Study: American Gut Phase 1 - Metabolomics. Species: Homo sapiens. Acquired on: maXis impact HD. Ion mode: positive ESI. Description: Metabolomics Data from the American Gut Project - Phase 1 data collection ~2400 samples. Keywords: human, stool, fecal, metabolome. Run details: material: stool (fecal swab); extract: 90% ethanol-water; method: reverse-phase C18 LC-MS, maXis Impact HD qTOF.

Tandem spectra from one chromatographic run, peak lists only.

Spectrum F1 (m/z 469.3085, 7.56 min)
79.0278 (3), 87.0397 (2), 98.9807 (4), 100.0866 (3), 119.0905 (3), 139.1083 (4), 177.1219 (3), 203.0734 (2), 217.1645 (3), 232.0853 (3), 283.2593 (7), 284.2609 (3), 366.2436 (3), 425.3400 (3), 454.3263 (3), 466.5366 (10), 467.3413 (3), 469.3117 (100)

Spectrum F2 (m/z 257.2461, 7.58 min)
83.0841 (14), 85.0999 (20), 89.0582 (12), 97.0658 (7), 104.0801 (8), 109.1015 (5), 115.0719 (7), 118.0918 (6), 135.0929 (5), 135.1133 (4), 146.1220 (7), 153.1281 (6), 177.1485 (4), 183.1683 (4), 216.1984 (7), 237.2177 (4), 251.0760 (4), 257.2448 (100)

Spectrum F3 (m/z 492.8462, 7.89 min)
87.0436 (5), 89.0580 (18), 133.0858 (18), 171.1364 (5), 177.1126 (10), 199.1230 (4), 221.1359 (7), 227.1978 (8), 297.2801 (6), 311.2929 (100), 312.2999 (23)

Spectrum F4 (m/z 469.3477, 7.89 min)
89.0628 (11), 133.1041 (9), 149.1269 (8), 171.1326 (17), 207.1409 (10), 227.1975 (33), 311.2913 (73), 312.2955 (25), 332.2352 (9), 345.2793 (12), 348.7674 (12), 351.1541 (7), 459.1846 (9), 466.3177 (15), 466.5398 (16), 467.2651 (10), 467.3801 (8), 469.3487 (100)

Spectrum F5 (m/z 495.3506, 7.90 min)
89.0589 (21), 133.0842 (24), 177.1118 (13), 221.1388 (4), 311.2935 (100), 312.2969 (21), 313.3050 (4)

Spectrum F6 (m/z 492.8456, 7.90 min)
85.1015 (4), 89.0586 (21), 95.0853 (5), 133.0848 (17), 177.1105 (10), 311.2942 (100), 312.2981 (18)

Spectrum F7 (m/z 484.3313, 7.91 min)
89.0577 (5), 95.0843 (5), 133.0848 (5), 267.2634 (5), 311.2923 (100), 312.2966 (16)

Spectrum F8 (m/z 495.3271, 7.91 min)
89.0584 (19), 133.0856 (26), 177.1116 (9), 311.2928 (100), 312.2964 (31), 495.3222 (73)

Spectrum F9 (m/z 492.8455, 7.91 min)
89.0581 (22), 133.0854 (23), 177.1096 (13), 221.1373 (5), 267.2669 (5), 311.2946 (100), 312.2979 (17)

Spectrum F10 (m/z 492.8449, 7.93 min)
89.0601 (13), 133.0853 (27), 177.1100 (13), 199.1213 (5), 221.1364 (6), 267.2645 (6), 311.2931 (100), 312.2992 (23)

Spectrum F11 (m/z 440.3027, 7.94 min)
87.0381 (65), 119.0860 (77), 133.0911 (88), 147.1133 (31), 183.1720 (40), 191.1722 (56), 205.1911 (31), 231.1422 (37), 297.2363 (35), 301.2913 (58), 311.2132 (38), 311.2811 (60), 312.2930 (98), 377.1231 (33), 413.2942 (42), 425.3422 (100), 438.5056 (90)

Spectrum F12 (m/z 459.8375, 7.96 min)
89.0583 (8), 111.1166 (8), 151.1394 (7), 171.1375 (12), 177.1076 (8), 193.1166 (8), 209.0022 (8), 227.1951 (8), 267.2684 (11), 291.0618 (10), 299.0585 (8), 311.2938 (100), 312.2947 (27), 357.9950 (7), 359.2822 (10), 402.2260 (8), 457.2894 (15), 457.3418 (9)

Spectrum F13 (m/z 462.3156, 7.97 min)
89.0569 (14), 109.0989 (14), 133.0847 (9), 151.0916 (9), 155.1031 (7), 177.1160 (7), 188.1010 (9), 188.1240 (8), 209.1297 (6), 210.1072 (8), 223.2693 (9), 265.2451 (6), 283.2817 (12), 285.2677 (6), 311.2922 (100), 312.2942 (37), 313.3000 (6), 323.2926 (8)

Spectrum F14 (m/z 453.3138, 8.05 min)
81.0714 (6), 98.9847 (6), 117.0985 (12), 153.0846 (4), 161.1300 (6), 173.1554 (6), 178.9452 (7), 193.1162 (6), 239.1532 (7), 303.2222 (5), 311.2990 (5), 333.1031 (5), 387.7319 (6), 394.1967 (5), 451.3636 (4), 453.3186 (100)

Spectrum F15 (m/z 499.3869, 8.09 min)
98.9699 (7), 109.0910 (9), 115.1150 (9), 130.0326 (8), 159.1200 (6), 161.1314 (8), 173.1562 (11), 205.1896 (13), 217.1980 (18), 229.1977 (12), 295.2370 (7), 310.7957 (11), 311.2669 (7), 311.2950 (16), 312.2812 (7), 358.2802 (8), 423.3468 (8), 497.3455 (100)

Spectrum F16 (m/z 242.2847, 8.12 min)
85.1011 (15), 201.1819 (4), 205.1967 (5), 225.8614 (6), 242.2815 (100)

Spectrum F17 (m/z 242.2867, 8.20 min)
81.9064 (4), 85.1001 (14), 205.1543 (3), 223.1329 (4), 240.2567 (3), 242.2836 (100)

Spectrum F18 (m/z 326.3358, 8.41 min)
187.2204 (6), 188.9659 (9), 196.0900 (8), 266.2796 (11), 284.2940 (100), 285.2867 (7), 326.3393 (80)

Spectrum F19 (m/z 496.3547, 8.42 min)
98.9825 (7), 132.0897 (4), 145.0988 (4), 159.1174 (7), 169.1055 (4), 171.1133 (6), 216.1875 (4), 255.2067 (18), 256.2169 (4), 281.2237 (4), 283.1653 (5), 343.1886 (9), 421.3081 (13), 437.3384 (6), 481.3223 (5), 482.3339 (4), 494.5659 (13), 496.3552 (100)

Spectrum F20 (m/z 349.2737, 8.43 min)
123.0786 (8), 133.0772 (5), 159.1151 (6), 219.1693 (6), 271.1896 (9), 275.2015 (5), 277.2196 (6), 291.2021 (12), 293.2038 (45), 294.2113 (12), 303.3620 (5), 309.0734 (5), 349.2715 (100)

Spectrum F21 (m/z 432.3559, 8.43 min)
98.9832 (100), 116.9923 (6), 133.0842 (6), 135.0730 (5), 137.1301 (8), 162.0605 (5), 191.1045 (21), 192.1080 (6), 194.9884 (5), 199.1672 (8), 215.0224 (5), 229.0033 (12), 249.0767 (9), 267.0758 (5), 267.1629 (6), 402.3334 (5), 429.3331 (6), 432.3580 (16)

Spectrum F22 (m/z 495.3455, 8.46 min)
98.9828 (70), 142.0807 (21), 159.1165 (42), 161.1335 (47), 183.1134 (21), 185.1382 (27), 231.1438 (21), 255.2071 (47), 255.2331 (25), 281.2211 (22), 283.1701 (27), 344.1920 (26), 371.2233 (22), 421.2980 (42), 422.3785 (21), 435.3287 (61), 481.3358 (22), 495.3401 (100)

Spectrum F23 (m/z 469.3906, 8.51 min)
133.0907 (80), 135.1243 (100), 183.1729 (47), 269.2159 (57), 299.2566 (49), 302.1371 (47), 341.2783 (43), 367.3092 (45), 421.3405 (71), 423.3234 (37), 428.9562 (51), 449.3492 (55), 466.3885 (43), 466.4833 (67), 466.5363 (98), 467.3339 (69), 467.3742 (86), 467.5219 (61)

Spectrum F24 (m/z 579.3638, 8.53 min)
117.0867 (3), 173.1158 (4), 177.1132 (8), 212.1616 (3), 215.0893 (3), 221.1494 (3), 227.2008 (4), 243.1782 (3), 250.2649 (5), 256.2340 (3), 272.1932 (3), 297.0378 (3), 341.3271 (4), 541.4337 (4), 543.4967 (4), 576.3056 (3), 577.3954 (5), 579.3641 (100)

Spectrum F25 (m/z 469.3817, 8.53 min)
84.0779 (3), 123.1141 (4), 203.1346 (3), 268.2711 (4), 271.2645 (3), 282.2782 (3), 305.1571 (2), 310.6622 (3), 311.2911 (2), 324.2755 (4), 386.7303 (3), 422.3436 (3), 466.3633 (3), 466.5338 (14), 467.3282 (13), 467.3842 (7), 467.5358 (3), 469.3874 (100)

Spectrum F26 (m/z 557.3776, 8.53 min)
109.1017 (20), 117.0889 (19), 123.1178 (16), 190.1522 (16), 191.1783 (16), 207.0344 (15), 232.1888 (20), 317.7996 (22), 391.3347 (27), 392.3355 (26), 419.3056 (16), 437.3568 (17), 442.0113 (17), 497.3774 (24), 498.3579 (18), 554.3612 (18), 555.2714 (16), 555.3842 (100)

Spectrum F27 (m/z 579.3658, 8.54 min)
133.1018 (2), 165.1010 (4), 200.1223 (3), 245.1457 (3), 252.1635 (4), 283.2660 (3), 287.2449 (3), 311.3027 (3), 313.2841 (3), 334.2380 (3), 435.2986 (2), 460.2622 (3), 544.5137 (2), 546.2870 (3), 562.4888 (3), 576.4382 (4), 577.4033 (4), 579.3666 (100)

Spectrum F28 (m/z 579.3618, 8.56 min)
79.0551 (4), 81.0303 (4), 87.0446 (5), 117.0925 (4), 153.1599 (4), 157.1204 (5), 214.1587 (3), 222.1405 (4), 229.1535 (5), 236.0476 (4), 395.2693 (4), 471.7841 (4), 519.3453 (5), 569.1086 (4), 576.3920 (5), 577.3779 (5), 577.5632 (4), 579.3625 (100)

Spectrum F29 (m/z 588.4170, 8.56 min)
87.0452 (19), 101.0983 (6), 117.0898 (8), 163.0765 (6), 163.1513 (8), 199.1456 (6), 227.2011 (100), 228.2062 (15), 229.2117 (10), 282.1744 (5), 311.2931 (16), 312.2964 (6), 405.3755 (7), 424.8094 (10), 558.0128 (20), 585.4362 (59), 586.0391 (21), 586.4119 (16)

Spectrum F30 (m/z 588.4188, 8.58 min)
133.0842 (6), 157.1201 (4), 201.1268 (5), 221.1377 (4), 227.0947 (5), 227.1988 (100), 228.2034 (12), 229.2047 (4), 339.3184 (7), 360.2470 (4), 494.0031 (4), 523.9217 (4), 558.0195 (6), 585.4305 (23), 586.0556 (5), 586.4436 (11)
